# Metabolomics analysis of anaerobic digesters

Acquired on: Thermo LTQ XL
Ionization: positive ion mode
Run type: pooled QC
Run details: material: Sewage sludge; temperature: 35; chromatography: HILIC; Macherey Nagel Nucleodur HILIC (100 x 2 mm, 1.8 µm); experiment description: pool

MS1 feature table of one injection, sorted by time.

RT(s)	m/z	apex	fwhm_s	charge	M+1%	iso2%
983	306.263	1.4e4	19	-	-	-
983	277.477	1.1e4	44	-	-	-
983	182.947	1.0e4	18	-	-	-
983	109.076	8.6e3	6	-	-	-
983	150.094	8.2e3	6	-	-	-
984	158.986	1.2e4	24	-	-	-
984	218.974	7.8e3	17	-	-	-
985	268.097	2.6e4	8	-	-	-
985	256.947	1.3e4	8	-	-	-
985	168.122	1.1e4	26	-	-	-
985	197.960	9.2e3	16	-	-	-
985	177.007	9.2e3	7	-	-	-
985	139.993	8.2e3	8	-	-	-
986	326.066	1.2e4	21	-	-	-
987	223.005	2.7e4	24	-	-	-
987	307.488	1.4e4	29	-	-	-
987	166.114	1.4e4	20	-	-	-
987	104.107	1.4e4	10	-	-	-
987	185.974	8.1e3	15	-	-	-
987	241.529	7.7e3	5	-	-	-
988	435.250	2.6e4	47	-	-	-
988	60.057	1.5e4	13	-	-	-
988	96.921	1.4e4	18	-	-	-
988	61.047	1.3e4	23	-	-	-
988	114.892	7.9e3	15	-	-	-
989	325.073	1.6e4	29	-	-	-
990	114.091	1.2e4	6	-	-	-
990	65.019	9.7e3	21	-	-	-
991	146.094	1.5e4	14	-	-	-
991	567.328	1.2e4	26	-	-	-
991	237.944	7.5e3	13	-	-	-
991	287.116	6.7e4	46	-	-	-
991	98.975	2.2e4	16	-	-	-
991	117.113	1.5e4	57	-	-	-
991	104.106	1.5e4	16	-	-	-
991	182.991	1.2e4	22	-	-	-
993	105.042	1.9e4	8	-	-	-
993	225.003	1.0e4	9	-	-	-
993	163.132	8.0e3	11	-	-	-
994	321.957	1.4e4	48	-	-	-
994	286.120	1.1e4	15	-	-	-
994	164.121	1.1e4	15	-	-	-
994	217.104	1.1e4	21	-	-	-
994	256.945	9.1e3	10	-	-	-
995	164.107	5.4e4	18	-	-	-
995	124.094	2.1e4	19	-	-	-
995	200.042	1.2e4	25	-	-	-
995	326.067	1.2e4	29	-	-	-
995	227.001	1.1e4	44	-	-	-
995	182.991	1.1e4	12	-	-	-
995	82.026	7.5e3	9	-	-	-
996	287.116	6.9e4	8	-	-	-
996	164.114	3.3e4	13	-	-	-
996	177.007	1.1e4	9	-	-	-
996	261.131	7.9e3	21	-	-	-
997	158.996	2.1e5	6	-	-	-
997	480.280	8.4e3	5	-	-	-
997	223.989	7.6e3	12	-	-	-
999	98.975	1.6e4	12	-	-	-
1000	104.992	3.0e4	24	-	-	-
1000	241.528	1.0e4	8	-	-	-
1001	124.095	1.2e4	6	-	-	-
1001	131.162	1.1e4	16	-	-	-
1003	287.116	6.4e4	10	-	-	-
1003	164.106	4.4e4	7	-	-	-
1004	158.987	1.4e4	19	-	-	-
1004	193.143	1.0e4	12	-	-	-
1005	200.027	2.6e4	15	-	-	-
1005	61.047	1.4e4	7	-	-	-
1005	158.000	8.6e3	12	-	-	-
1005	306.264	8.3e3	14	-	-	-
1005	436.944	8.2e3	7	-	-	-
1006	164.116	2.3e4	7	-	-	-
1006	158.984	1.5e4	27	-	-	-
1007	164.120	1.0e4	10	-	-	-
1007	200.032	9.0e3	7	-	-	-
1007	200.031	9.0e3	13	-	-	-
1007	406.201	8.4e3	5	-	-	-
1008	144.981	4.7e4	174	-	-	-
1009	242.284	6.2e4	270	-	-	-
1009	200.027	3.4e4	7	-	-	-
1009	325.073	2.0e4	11	-	-	-
1009	286.121	1.4e4	8	-	-	-
1010	181.978	2.0e4	68	-	-	-
1010	267.171	9.5e3	20	-	-	-
1011	165.109	1.7e5	11	1	6	-
1011	124.094	2.4e4	39	-	-	-
1011	182.991	1.5e4	20	-	-	-
1011	183.061	1.3e4	12	-	-	-
1011	193.143	1.0e4	12	-	-	-
1011	182.947	9.7e3	29	-	-	-
1012	243.287	1.4e4	21	-	-	-
1014	176.139	2.7e4	143	-	-	-
1014	302.305	8.7e3	7	-	-	-
1015	298.994	1.3e4	48	-	-	-
1016	155.154	1.5e4	14	-	-	-
1016	98.965	1.1e4	14	-	-	-
1016	242.087	1.1e4	18	-	-	-
1016	256.947	1.1e4	6	-	-	-
1016	163.132	7.8e3	8	-	-	-
